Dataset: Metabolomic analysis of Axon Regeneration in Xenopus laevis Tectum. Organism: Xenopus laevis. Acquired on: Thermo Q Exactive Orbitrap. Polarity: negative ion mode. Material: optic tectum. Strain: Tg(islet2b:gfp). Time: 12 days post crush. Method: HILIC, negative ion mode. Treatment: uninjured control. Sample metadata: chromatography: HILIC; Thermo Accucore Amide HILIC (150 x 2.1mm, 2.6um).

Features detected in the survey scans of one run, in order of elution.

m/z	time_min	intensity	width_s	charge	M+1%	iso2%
135.9700	0.71	4.3e4	4	-	-	-
178.8798	0.71	3.9e4	6	-	-	-
209.0677	0.71	3.8e4	6	-	-	-
305.9635	0.71	3.3e4	7	1	12	-
325.1845	0.71	2.8e4	14	-	-	-
138.0046	0.71	2.5e4	8	-	-	-
172.8672	0.71	2.4e4	3	-	-	-
224.8032	0.71	2.1e4	5	-	-	-
259.8165	0.71	1.7e4	9	-	-	-
328.1281	0.71	1.6e4	6	1	22	-
439.6847	0.71	1.6e4	4	-	-	-
129.9748	0.71	1.4e4	4	-	-	-
300.0968	0.71	1.3e4	6	-	-	-
339.2002	0.71	1.2e4	5	-	-	-
314.1125	0.71	1.0e4	6	-	-	-
195.8048	0.71	8.6e3	4	-	-	-
246.1249	0.71	6.7e3	6	-	-	-
116.9275	0.71	6.4e3	4	-	-	-
224.0773	0.71	5.7e3	3	-	-	-
215.1380	0.71	5.6e3	5	-	-	-
263.1152	0.71	3.8e3	7	-	-	-
423.2077	0.71	3.6e3	3	-	-	-
150.0023	0.71	3.4e3	17	-	-	-
182.8099	0.71	3.3e3	15	-	-	-
164.0041	0.73	6.0e4	10	1	5	14
158.8459	0.73	5.7e4	5	-	-	-
187.0413	0.73	4.1e4	5	-	-	-
200.1189	0.73	3.5e4	6	1	13	-
159.8686	0.73	3.4e4	12	-	-	-
173.0844	0.73	2.6e4	6	-	-	-
206.0124	0.73	2.0e4	10	-	-	-
311.1689	0.73	1.6e4	15	-	-	-
256.0496	0.73	1.5e4	5	-	-	-
224.9708	0.73	1.2e4	4	-	-	-
144.8940	0.73	1.1e4	4	-	-	-
231.0709	0.73	8.7e3	5	-	-	-
186.0014	0.73	7.9e3	6	-	-	-
260.0990	0.73	7.8e3	9	-	-	-
332.9223	0.73	7.7e3	13	-	-	-
384.9358	0.73	7.7e3	5	-	-	-
146.9651	0.73	7.7e3	10	-	-	-
119.9459	0.73	7.5e3	4	-	-	-
170.9435	0.73	6.4e3	7	-	-	-
152.9246	0.73	6.3e3	12	-	-	-
159.8444	0.73	6.1e3	5	-	-	-
182.9962	0.73	6.1e3	5	-	-	-
277.1309	0.73	6.0e3	6	-	-	-
117.0183	0.73	5.3e3	12	-	-	-
287.0781	0.73	5.2e3	8	-	-	-
206.8398	0.73	5.1e3	20	-	-	-
249.0994	0.73	5.0e3	7	-	-	-
115.0026	0.73	4.7e3	12	-	-	-
318.0873	0.73	4.7e3	4	-	-	-
264.1356	0.73	4.0e3	6	-	-	-
219.0904	0.73	3.3e3	4	-	-	-
180.8990	0.74	6.4e4	12	-	-	-
107.9927	0.74	3.8e4	6	-	-	-
190.9999	0.74	3.7e4	10	-	-	-
182.8961	0.74	2.0e4	6	-	-	-
102.9556	0.74	1.9e4	6	-	-	-
176.8167	0.74	1.8e4	19	-	-	-
87.0022	0.74	1.8e4	7	-	-	-
316.9482	0.74	1.6e4	6	-	-	-
82.9529	0.74	1.5e4	15	-	-	-
196.9465	0.74	1.4e4	5	-	-	-
185.8651	0.74	1.1e4	5	-	-	-
104.9527	0.74	9.7e3	10	-	-	-
238.8582	0.74	6.5e3	12	-	-	-
108.9345	0.74	5.6e3	10	-	-	-
238.9317	0.74	4.9e3	4	-	-	-
423.2229	0.74	4.6e3	6	-	-	-
400.9096	0.74	4.5e3	4	-	-	-
452.9233	0.74	4.4e3	14	-	-	-
216.8767	0.74	4.0e3	7	-	-	-
86.0058	0.74	3.9e3	5	-	-	-
84.9499	0.74	3.9e3	12	-	-	-
170.8704	0.76	4.2e4	5	-	-	-
161.8417	0.76	2.9e4	7	-	-	-
197.8022	0.76	2.8e4	5	-	-	-
195.8054	0.76	2.2e4	8	-	-	-
191.8546	0.76	2.1e4	8	-	-	-
214.8797	0.76	1.2e4	6	-	-	-
197.8009	0.76	9.5e3	15	-	-	-
159.8779	0.76	9.2e3	9	-	-	-
195.8039	0.76	7.1e3	14	-	-	-
143.8642	0.76	5.2e3	8	-	-	-
161.8750	0.76	4.9e3	8	-	-	-
187.0049	0.76	4.5e3	13	-	-	-
316.7392	0.78	2.2e4	4	-	-	-
255.7707	0.78	1.6e4	5	-	-	-
289.7438	0.78	1.5e4	7	-	-	-
287.7467	0.78	1.5e4	12	-	-	-
253.7727	0.78	1.5e4	4	-	-	-
257.7681	0.78	4.5e3	6	-	-	-
128.9586	0.81	6.9e4	4	-	-	-
82.9707	0.81	6.6e4	5	-	-	-
220.8140	0.81	6.1e4	5	-	-	-
232.7637	0.81	5.5e4	7	-	-	-
126.8800	0.81	5.3e4	6	-	-	-
146.9378	0.81	5.3e4	4	-	-	-
190.9999	0.81	5.1e4	7	-	-	-
178.8798	0.81	4.9e4	6	-	-	-
218.8169	0.81	4.8e4	6	-	-	-
248.9606	0.81	4.3e4	4	-	-	-
135.9700	0.81	4.3e4	9	-	-	-
128.8771	0.81	3.4e4	4	-	-	-
231.9315	0.81	3.4e4	7	-	-	-
178.8148	0.81	3.4e4	15	-	-	-
241.7578	0.81	3.4e4	9	-	-	-
189.9311	0.81	3.4e4	4	-	-	-
159.8686	0.81	3.1e4	3	-	-	-
239.7603	0.81	2.9e4	6	-	-	-
180.8780	0.81	2.9e4	10	-	-	-
199.7997	0.81	2.8e4	5	-	-	-
162.8351	0.81	2.8e4	6	-	-	-
336.8593	0.81	2.5e4	4	-	-	-
243.7552	0.81	2.4e4	7	-	-	-
258.9161	0.81	2.4e4	4	-	-	-
129.9748	0.81	2.4e4	4	-	-	-
326.8303	0.81	2.2e4	4	-	-	-
136.9088	0.81	2.1e4	6	-	-	-
203.8440	0.81	2.1e4	4	-	-	-
422.2305	0.81	2.0e4	15	1	17	-
235.9261	0.81	2.0e4	4	-	-	-
168.8748	0.81	2.0e4	6	-	-	-
177.8441	0.81	1.9e4	4	-	-	-
163.8462	0.81	1.8e4	4	-	-	-
222.8111	0.81	1.8e4	4	-	-	-
179.9022	0.81	1.8e4	4	-	-	-
264.9348	0.81	1.7e4	7	-	-	-
169.8732	0.81	1.7e4	4	-	-	-
188.9327	0.81	1.6e4	4	-	-	-
206.7891	0.81	1.6e4	4	-	-	-
248.8872	0.81	1.5e4	4	-	-	-
171.8704	0.81	1.5e4	4	-	-	-
162.8423	0.81	1.4e4	5	-	-	-
161.8491	0.81	1.4e4	4	-	-	-
183.8478	0.81	1.4e4	5	-	-	-
179.8413	0.81	1.3e4	4	-	-	-
162.8412	0.81	1.3e4	16	-	-	-
316.8014	0.81	1.3e4	4	-	-	-
215.8683	0.81	1.3e4	4	-	-	-
222.8296	0.81	1.2e4	6	-	-	-
298.7409	0.81	1.1e4	4	-	-	-
204.7911	0.81	1.1e4	6	-	-	-
488.0750	0.81	1.1e4	6	-	-	-
490.0720	0.81	1.1e4	6	-	-	-
297.1532	0.81	1.1e4	15	-	-	-
118.9297	0.81	1.1e4	9	-	-	-
217.8654	0.81	9.5e3	6	-	-	-
199.7985	0.81	9.5e3	12	-	-	-
125.8719	0.81	8.8e3	4	-	-	-
224.8267	0.81	8.6e3	8	-	-	-
157.8623	0.81	8.4e3	4	-	-	-
162.8344	0.81	8.2e3	6	-	-	-
141.8671	0.81	8.1e3	10	-	-	-
318.7985	0.81	7.9e3	4	-	-	-
267.9532	0.81	7.9e3	4	-	-	-
208.7861	0.81	7.8e3	8	-	-	-
138.9059	0.81	7.7e3	10	-	-	-
178.9037	0.81	7.5e3	9	-	-	-
165.8432	0.81	7.1e3	8	-	-	-
145.9408	0.81	7.1e3	6	-	-	-
245.9474	0.81	7.1e3	7	-	-	-
185.8448	0.81	7.1e3	8	-	-	-
325.8335	0.81	7.0e3	6	-	-	-
225.8972	0.81	7.0e3	7	-	-	-
257.9192	0.81	6.9e3	7	-	-	-
211.8305	0.81	6.9e3	12	-	-	-
130.9567	0.81	6.6e3	9	-	-	-
194.9239	0.81	6.5e3	5	-	-	-
306.7727	0.81	6.4e3	10	-	-	-
159.8593	0.81	6.2e3	7	-	-	-
144.9226	0.81	6.1e3	9	-	-	-
308.7698	0.81	6.1e3	7	-	-	-
296.7437	0.81	5.9e3	7	-	-	-
238.9317	0.81	5.9e3	12	-	-	-
87.7121	0.81	5.6e3	9	-	-	-
789.4070	0.81	5.4e3	12	-	-	-
250.8843	0.81	4.8e3	6	-	-	-
245.7524	0.81	4.7e3	8	-	-	-
182.8995	0.81	4.4e3	10	-	-	-
133.9908	0.81	4.0e3	6	-	-	-
127.8690	0.81	3.8e3	10	-	-	-
181.8377	0.81	3.5e3	8	-	-	-
312.1723	0.81	3.4e3	19	-	-	-
230.7661	0.83	5.1e4	7	-	-	-
234.7614	0.83	3.6e4	7	-	-	-
236.7589	0.83	1.2e4	7	-	-	-
187.8609	0.85	3.5e4	6	-	-	-
215.0729	0.85	4.8e3	16	-	-	-
187.0413	0.87	3.9e4	16	-	-	-
322.7021	0.87	5.7e3	14	-	-	-
270.7512	0.92	3.3e3	16	-	-	-
180.9724	0.95	7.0e4	4	-	-	-
180.8990	0.95	6.8e4	4	-	-	-
68.9944	0.95	6.1e4	4	-	-	-
209.8334	0.95	5.5e4	4	-	-	-
128.9586	0.95	5.1e4	4	-	-	-
126.8800	0.95	4.9e4	4	-	-	-
